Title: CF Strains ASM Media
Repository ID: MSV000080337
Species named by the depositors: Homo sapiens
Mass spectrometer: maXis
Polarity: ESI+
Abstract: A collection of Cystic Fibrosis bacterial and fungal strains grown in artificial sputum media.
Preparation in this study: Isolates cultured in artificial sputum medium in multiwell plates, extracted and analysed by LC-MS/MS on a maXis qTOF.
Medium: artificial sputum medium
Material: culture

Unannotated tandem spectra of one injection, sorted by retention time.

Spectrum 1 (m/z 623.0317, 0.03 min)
```
623.033 100
540.005 78
558.017 54
477.991 30
455.990 23
475.997 21
413.975 15
373.963 14
393.971 13
331.956 13
125.989 12
541.011 11
226.979 11
414.976 11
289.943 11
415.975 11
333.949 10
351.959 9
274.938 9
478.987 9
145.955 8
212.926 8
310.941 8
206.972 8
93.111 7
248.986 7
269.942 7
497.018 7
617.550 7
293.934 7
541.249 7
266.010 6
270.951 6
411.979 6
580.209 6
204.975 6
```

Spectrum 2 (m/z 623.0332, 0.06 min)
```
540.007 100
623.033 83
477.991 62
558.019 49
457.985 26
287.947 22
475.995 21
331.954 21
541.009 20
353.959 20
393.975 19
269.942 16
395.966 15
455.983 15
351.960 13
415.970 13
372.964 12
413.984 12
291.938 11
212.921 11
333.950 11
373.966 10
384.814 10
110.000 10
243.942 10
290.927 10
493.991 10
289.945 10
455.885 10
456.995 10
311.948 9
352.949 9
123.996 9
131.958 9
251.189 9
185.958 9
```

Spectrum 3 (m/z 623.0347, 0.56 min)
```
540.005 100
623.031 82
477.991 50
558.016 27
413.977 26
455.985 20
541.015 20
393.973 18
351.959 16
415.971 16
475.997 15
291.942 15
457.980 12
289.945 12
353.955 11
290.000 11
86.046 10
333.947 10
411.998 9
559.020 9
269.935 9
566.577 8
602.042 8
418.963 8
189.089 8
252.100 8
290.933 8
329.956 8
165.032 8
358.202 7
174.884 7
331.951 7
245.944 7
373.962 6
520.011 6
558.098 6
```

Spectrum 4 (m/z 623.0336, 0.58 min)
```
623.034 100
540.010 94
477.992 41
558.019 37
455.985 30
475.997 27
415.972 26
541.021 21
353.958 18
331.950 17
391.975 16
393.973 16
206.971 14
289.949 14
311.944 13
291.945 12
125.997 11
413.975 11
309.960 11
619.484 10
550.254 10
567.960 10
371.035 10
466.863 9
478.985 9
122.989 9
478.074 9
602.026 9
299.003 9
351.067 9
492.711 9
168.004 8
479.028 8
351.961 8
398.965 8
414.969 8
```

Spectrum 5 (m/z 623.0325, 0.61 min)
```
623.032 100
540.007 69
558.018 45
475.995 37
477.993 26
393.972 24
541.014 22
415.971 22
560.009 15
455.987 14
413.980 14
329.964 13
289.940 13
287.947 13
456.996 11
457.983 11
125.991 10
351.962 10
559.017 10
333.950 10
478.999 10
494.002 10
477.299 10
86.983 9
247.932 9
290.930 8
582.284 8
248.989 8
412.962 8
431.043 8
308.929 8
352.009 8
602.027 8
206.988 7
317.250 7
463.351 7
```

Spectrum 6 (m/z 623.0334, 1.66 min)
```
623.031 100
540.005 93
477.991 52
393.972 39
558.018 34
415.970 29
455.986 25
413.976 25
475.998 22
331.956 21
167.998 19
373.961 19
478.993 18
291.961 16
349.962 16
541.015 16
457.983 16
542.013 15
351.960 15
333.960 14
311.951 11
433.962 11
260.014 11
462.971 11
559.025 11
413.912 10
210.027 10
397.945 10
540.078 10
227.938 10
272.137 10
269.849 10
485.133 10
392.834 9
292.964 9
332.988 9
```

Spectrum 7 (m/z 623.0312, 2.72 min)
```
540.008 100
623.035 83
477.990 47
541.006 34
558.014 34
333.950 27
475.997 27
331.957 25
455.980 23
351.958 20
267.944 19
329.956 18
353.006 18
268.128 17
321.292 17
393.968 17
414.958 17
353.945 16
378.206 16
457.977 15
415.970 15
199.114 14
313.153 14
331.083 14
136.059 14
293.052 14
328.163 13
329.161 13
478.110 13
171.088 13
248.992 13
310.062 13
397.203 13
621.300 13
286.161 13
528.163 13
```

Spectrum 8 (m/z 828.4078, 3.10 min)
```
488.199 100
489.201 35
242.150 22
587.268 21
828.403 19
341.142 16
341.221 12
471.172 11
453.162 8
244.093 8
243.150 7
314.100 6
371.137 6
276.119 6
681.358 6
259.105 5
422.240 5
440.162 5
553.298 5
488.289 5
101.070 5
636.313 5
89.048 5
137.078 5
464.854 5
213.085 5
313.148 5
499.209 5
286.137 5
487.412 5
265.041 4
470.182 4
323.144 4
329.191 4
419.251 4
664.335 4
```

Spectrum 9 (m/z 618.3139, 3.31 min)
```
227.104 100
342.166 64
540.008 46
249.163 19
393.977 19
200.108 15
136.078 15
477.993 14
476.011 13
478.975 12
558.013 12
269.934 12
311.955 11
324.162 11
116.074 11
199.109 11
228.109 10
277.155 10
160.095 9
86.100 9
129.106 9
522.282 9
371.735 8
455.982 8
343.170 8
320.097 8
245.124 8
53.031 8
103.054 8
384.218 8
137.080 7
158.049 7
250.160 7
220.131 7
298.155 7
312.113 7
```

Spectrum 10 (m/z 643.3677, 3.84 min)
```
213.088 100
443.255 68
214.093 46
444.250 45
326.176 44
327.172 40
231.172 32
298.179 29
498.291 24
295.227 22
299.172 22
328.185 20
213.120 20
367.210 19
527.297 18
157.134 18
186.088 17
363.170 17
426.268 17
453.224 17
561.266 17
346.192 16
412.270 16
102.058 16
155.112 16
413.199 16
239.101 15
373.140 15
387.240 15
410.019 15
173.130 15
201.123 15
289.169 15
230.113 15
300.201 15
313.087 15
```

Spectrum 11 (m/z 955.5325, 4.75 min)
```
187.108 100
475.259 12
788.460 11
441.244 9
444.658 9
213.154 8
300.198 8
609.314 8
429.255 8
512.309 8
531.147 8
401.236 7
724.452 7
839.515 7
798.635 7
872.048 7
908.547 7
188.113 7
310.136 7
694.265 7
444.540 6
328.145 6
796.437 6
321.119 6
413.250 6
447.975 6
583.375 6
710.963 6
326.243 6
796.507 6
797.439 6
581.341 6
265.139 5
726.503 5
552.290 5
626.391 5
```

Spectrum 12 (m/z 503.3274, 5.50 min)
```
244.171 100
260.165 57
246.042 16
261.168 16
287.114 16
356.225 16
93.065 15
359.241 15
357.273 14
321.218 14
242.160 13
148.122 13
162.056 12
336.170 12
368.241 12
483.314 12
246.935 11
287.003 11
245.183 11
413.157 11
414.268 10
166.009 10
202.101 10
217.004 10
343.197 10
413.290 10
429.275 10
159.081 9
285.980 9
455.270 9
244.210 9
375.185 9
203.069 9
256.873 9
488.305 9
501.309 9
```

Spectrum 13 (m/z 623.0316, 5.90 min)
```
623.032 100
540.006 65
477.986 37
393.974 33
558.016 28
455.988 25
336.947 18
353.954 15
331.955 15
541.014 15
186.966 14
351.961 13
116.089 12
333.387 12
358.337 11
558.059 11
337.235 11
370.885 11
120.094 11
171.080 11
349.954 11
108.983 11
456.028 10
185.126 10
202.107 10
307.228 10
391.976 10
414.151 10
540.247 10
94.073 10
461.821 10
474.778 10
618.920 10
111.075 10
246.926 9
290.925 9
```

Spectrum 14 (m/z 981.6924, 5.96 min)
```
631.427 100
632.428 66
649.440 45
650.433 28
359.217 25
667.448 22
668.449 18
353.205 17
651.440 11
633.433 10
635.406 9
669.447 9
360.227 7
337.238 7
590.483 7
635.443 7
201.125 6
431.292 6
433.168 6
636.988 6
645.414 6
648.503 6
653.433 6
634.439 6
239.099 6
241.101 6
614.418 6
631.196 5
646.445 5
546.164 5
664.363 5
356.132 5
357.204 5
665.234 5
632.337 5
668.578 5
```

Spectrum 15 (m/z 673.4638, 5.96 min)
```
359.220 100
341.209 62
360.220 25
337.235 15
357.200 12
317.209 11
333.994 11
342.212 10
117.099 9
359.145 8
157.126 7
339.180 6
319.225 6
361.236 6
359.694 6
335.697 6
360.150 6
149.142 5
113.860 5
330.989 5
375.208 5
631.041 5
81.071 5
186.111 5
269.171 5
333.680 5
335.766 5
363.212 5
547.084 5
131.835 5
265.003 5
315.784 5
359.298 5
508.124 5
547.135 5
670.402 5
```

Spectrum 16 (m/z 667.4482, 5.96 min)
```
353.201 100
371.209 39
631.428 33
335.187 31
337.233 30
350.195 21
354.206 20
333.173 19
632.421 18
355.223 15
336.194 14
341.206 13
372.239 13
622.042 13
529.334 12
633.434 12
318.193 12
84.077 12
369.196 12
232.102 11
455.212 11
352.221 11
455.997 11
281.987 10
334.732 10
351.253 10
183.107 10
657.408 10
313.052 10
355.277 10
145.089 9
629.424 9
357.209 9
394.218 9
317.207 9
351.202 9
```

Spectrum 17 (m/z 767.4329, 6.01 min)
```
453.191 100
454.197 37
337.230 17
431.894 15
270.189 13
335.218 13
199.007 12
370.223 11
692.454 11
146.109 11
295.019 11
335.187 11
148.950 10
184.090 10
455.311 10
650.133 10
667.217 10
168.976 10
434.178 10
453.227 10
338.236 10
626.425 10
470.237 9
169.100 9
224.116 9
416.156 9
368.180 9
451.537 8
457.079 8
226.162 8
357.232 8
369.918 8
460.123 8
674.380 8
457.213 8
729.221 8
```

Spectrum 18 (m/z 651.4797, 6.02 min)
```
337.236 100
335.221 74
337.277 17
338.240 16
336.249 12
336.224 9
177.116 9
306.923 8
338.295 7
355.210 7
433.151 7
320.229 7
527.118 7
140.074 6
319.223 6
149.011 6
341.213 6
407.177 6
109.100 6
99.085 6
270.183 6
351.242 6
413.266 6
380.247 6
441.695 6
445.261 5
541.319 5
188.964 5
225.070 5
263.084 5
606.379 5
244.098 5
340.176 5
453.182 5
372.165 5
341.171 5
```

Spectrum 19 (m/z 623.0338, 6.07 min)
```
540.006 100
623.032 90
475.996 40
455.987 29
477.987 28
393.966 22
558.020 20
541.010 16
478.990 14
335.216 13
373.964 12
115.044 11
557.073 11
437.199 11
459.722 11
351.963 10
391.185 9
534.316 9
102.036 9
248.985 9
540.066 9
125.998 9
157.099 9
413.976 9
620.850 8
269.974 8
288.990 8
395.965 8
291.958 8
335.277 8
488.098 8
602.005 8
611.981 8
248.916 8
517.473 7
141.035 7
```

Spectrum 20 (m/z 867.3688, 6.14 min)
```
453.169 100
454.171 30
437.190 20
455.164 16
454.216 14
438.197 12
456.170 12
603.538 12
86.097 10
485.041 10
462.231 9
258.142 9
152.057 8
453.246 8
318.214 7
230.913 7
452.268 7
454.079 7
653.223 7
551.294 7
337.238 7
454.269 7
201.099 6
298.144 6
698.912 6
375.393 6
422.714 6
437.256 6
503.331 6
714.703 6
456.259 6
257.938 6
449.221 6
704.927 6
357.205 5
554.262 5
```

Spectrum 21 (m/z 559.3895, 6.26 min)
```
272.202 100
288.197 71
273.206 26
289.201 15
270.179 6
291.213 6
79.054 6
294.185 5
202.109 5
258.321 5
291.156 5
245.180 5
228.020 5
311.144 5
128.975 4
233.187 4
393.114 4
131.002 4
144.116 4
272.846 4
123.117 4
```

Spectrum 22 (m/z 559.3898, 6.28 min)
```
272.202 100
288.196 85
273.203 29
289.198 12
274.213 7
270.182 7
158.132 4
273.245 4
```

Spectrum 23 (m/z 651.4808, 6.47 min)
```
337.235 100
338.239 16
339.238 14
337.113 8
371.166 5
```

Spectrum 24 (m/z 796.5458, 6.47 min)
```
796.541 100
323.168 55
139.134 43
473.207 42
571.680 37
747.065 37
456.272 37
255.050 35
793.479 35
184.074 34
363.049 34
652.355 34
234.178 31
292.097 31
451.203 31
510.937 31
795.015 31
213.183 31
595.327 31
115.963 30
355.183 30
549.000 30
135.121 29
262.182 29
678.319 29
794.354 29
697.626 29
502.141 28
794.701 28
481.254 28
302.181 27
411.143 26
415.102 26
670.282 26
717.326 26
379.239 26
```

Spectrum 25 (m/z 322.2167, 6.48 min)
```
172.076 100
159.070 98
322.216 36
173.082 28
198.093 26
184.076 24
266.159 17
160.076 16
186.087 15
185.084 12
196.075 12
240.141 12
308.301 11
205.122 10
172.046 9
185.117 9
121.105 9
161.138 9
177.041 9
130.068 9
267.149 9
56.934 8
99.042 8
146.065 8
189.032 8
210.093 8
211.109 8
254.153 8
145.099 8
174.091 8
257.108 8
120.048 8
132.044 8
145.051 8
226.126 8
162.094 8
```

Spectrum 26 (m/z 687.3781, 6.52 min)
```
409.191 100
410.196 43
353.162 32
282.276 25
685.388 18
318.159 16
323.148 14
359.218 14
334.721 14
317.138 14
413.270 14
411.201 13
540.279 13
335.156 13
337.234 13
661.339 12
323.175 12
327.213 11
177.052 11
338.353 11
427.177 10
253.108 10
324.167 10
413.124 10
595.335 10
550.487 9
149.132 9
225.058 9
357.014 9
371.174 9
411.157 9
317.729 9
351.044 9
283.280 9
354.232 9
496.217 9
```

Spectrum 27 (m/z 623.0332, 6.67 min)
```
623.036 100
540.006 92
477.990 48
558.018 47
351.954 34
415.970 30
541.016 30
269.934 26
475.991 26
393.976 24
456.002 21
336.979 21
267.953 19
395.775 18
458.993 18
115.089 18
490.182 17
478.046 17
144.071 17
352.319 16
520.280 16
268.987 15
329.280 15
230.965 15
168.005 15
248.944 15
283.956 15
335.215 15
353.948 15
512.407 15
533.223 15
289.947 14
354.932 14
291.934 14
245.942 14
293.931 14
```

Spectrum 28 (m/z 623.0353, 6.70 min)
```
623.034 100
540.010 83
558.020 27
476.007 23
393.973 23
455.984 20
351.961 18
289.944 18
298.217 18
477.992 18
411.986 17
331.957 15
621.412 14
394.985 14
219.177 13
351.018 13
105.987 13
353.954 13
323.170 12
248.985 12
310.994 12
248.919 12
398.961 12
478.052 12
262.788 11
317.159 11
352.939 11
165.943 11
183.950 11
332.952 11
349.233 11
351.304 11
352.252 10
478.989 10
602.032 10
244.931 10
```

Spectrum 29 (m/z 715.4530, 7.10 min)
```
421.234 100
575.501 29
422.237 27
316.233 13
577.517 13
321.145 10
423.247 10
576.507 8
313.365 8
578.536 7
421.300 6
637.343 6
165.163 5
146.989 5
121.102 5
199.072 5
305.039 5
221.056 5
229.141 4
291.194 4
312.264 4
340.187 4
419.256 4
137.134 4
539.780 4
82.059 4
184.071 4
247.240 4
339.289 4
374.727 4
385.205 4
```

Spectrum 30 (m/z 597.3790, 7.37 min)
```
319.226 100
320.230 17
301.144 14
595.384 10
321.237 6
```

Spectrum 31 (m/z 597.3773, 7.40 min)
```
319.226 100
320.230 14
595.378 14
301.144 11
279.230 6
298.248 5
321.229 5
288.197 4
```

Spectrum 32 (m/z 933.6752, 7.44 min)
```
341.208 100
342.211 18
343.210 11
637.458 6
839.661 5
340.987 5
508.410 5
227.980 5
293.767 5
341.285 5
353.193 5
549.305 4
319.218 4
635.407 4
```

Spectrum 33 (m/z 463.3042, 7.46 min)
```
463.304 100
107.062 13
353.199 12
199.097 11
460.267 11
241.196 11
257.105 10
216.185 10
122.097 10
139.092 10
322.319 10
253.098 10
319.227 10
181.127 10
445.252 10
252.122 9
372.207 9
194.864 9
215.082 9
392.219 9
198.080 9
160.065 9
246.113 9
427.242 9
111.064 8
315.175 8
364.318 8
262.958 8
123.117 8
167.056 8
363.041 8
371.208 8
442.342 8
392.322 8
383.217 7
166.030 7
```

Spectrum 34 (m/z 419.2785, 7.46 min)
```
419.277 100
131.003 16
173.135 16
188.076 15
149.118 14
185.090 14
293.175 14
291.139 13
277.177 13
89.057 13
295.138 13
127.011 12
225.102 12
225.183 12
250.150 12
229.149 12
308.146 12
122.947 11
246.083 11
307.013 11
348.175 11
125.114 10
280.021 10
315.045 10
417.263 10
281.016 10
315.913 10
95.059 9
95.086 9
293.832 9
295.319 8
417.312 8
333.169 8
365.241 8
399.322 7
297.174 6
```

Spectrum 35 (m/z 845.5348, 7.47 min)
```
549.297 100
184.075 43
379.170 25
661.608 22
547.327 21
81.069 17
550.303 16
280.054 14
562.309 14
661.650 14
104.118 14
305.132 14
636.881 13
196.037 13
491.300 13
548.180 13
448.147 12
528.204 12
133.088 11
551.065 11
663.647 11
704.679 11
809.359 11
159.091 11
267.279 11
397.366 11
662.605 11
263.106 10
328.296 10
527.341 10
550.232 10
390.175 10
458.308 10
553.306 10
549.229 10
562.439 10
```

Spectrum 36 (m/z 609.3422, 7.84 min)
```
609.342 100
311.260 19
95.086 18
554.272 16
215.771 15
88.051 15
221.032 15
277.213 14
267.225 13
184.076 13
228.101 13
311.120 12
339.279 12
365.238 12
153.130 12
607.481 12
318.194 11
335.278 11
375.182 11
151.017 11
247.079 11
344.231 11
236.988 11
260.165 11
345.266 11
351.250 11
193.126 10
213.041 10
286.189 10
288.190 10
189.169 10
341.306 10
469.380 10
507.403 10
238.856 9
145.921 9
```

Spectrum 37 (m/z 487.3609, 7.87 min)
```
487.363 100
133.104 12
397.188 12
107.967 12
156.136 12
142.071 12
254.147 12
306.941 12
317.294 10
111.079 10
426.257 10
467.383 10
226.058 9
377.179 9
450.136 9
290.201 9
149.072 8
441.123 8
199.097 8
211.089 8
153.057 8
337.195 8
190.127 8
224.200 8
264.276 8
293.155 7
361.150 7
319.176 7
459.194 7
441.331 6
272.203 6
434.286 6
189.032 4
```

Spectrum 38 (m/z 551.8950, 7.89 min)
```
549.327 100
447.294 82
157.105 78
264.157 66
407.280 63
211.134 49
115.075 46
335.231 42
389.252 41
415.654 40
217.052 39
332.213 37
343.219 36
362.223 36
88.036 35
170.050 35
421.233 35
175.134 34
305.150 34
477.233 34
237.196 34
322.238 34
244.268 33
151.012 33
161.133 33
168.032 33
172.140 33
197.125 33
505.340 32
357.664 32
431.250 32
204.158 31
299.155 31
137.111 30
127.079 29
136.119 29
```

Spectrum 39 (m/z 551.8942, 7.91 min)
```
549.332 100
369.336 93
117.094 84
368.264 68
211.128 62
200.125 50
182.087 49
324.232 49
137.104 47
239.148 47
189.147 46
537.409 46
236.169 45
298.142 45
153.134 45
157.104 45
194.848 44
295.300 44
380.224 43
445.295 43
338.276 43
157.128 41
317.244 41
544.223 41
550.337 41
115.076 40
398.219 40
206.131 39
260.127 39
263.168 39
313.203 39
389.252 39
447.296 39
175.132 39
267.117 39
383.202 38
```

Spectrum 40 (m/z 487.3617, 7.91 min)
```
487.362 100
151.093 11
184.077 11
273.193 11
227.084 9
136.068 9
219.121 9
260.043 9
264.119 9
264.269 9
178.112 8
190.120 8
140.067 8
195.126 8
147.122 8
217.131 8
204.087 8
226.154 8
482.948 8
485.380 7
335.001 7
118.068 7
233.066 7
225.007 7
305.247 7
112.112 6
428.275 6
241.799 6
293.168 6
327.235 6
136.825 6
212.084 6
367.185 6
209.124 5
279.230 5
378.187 5
```
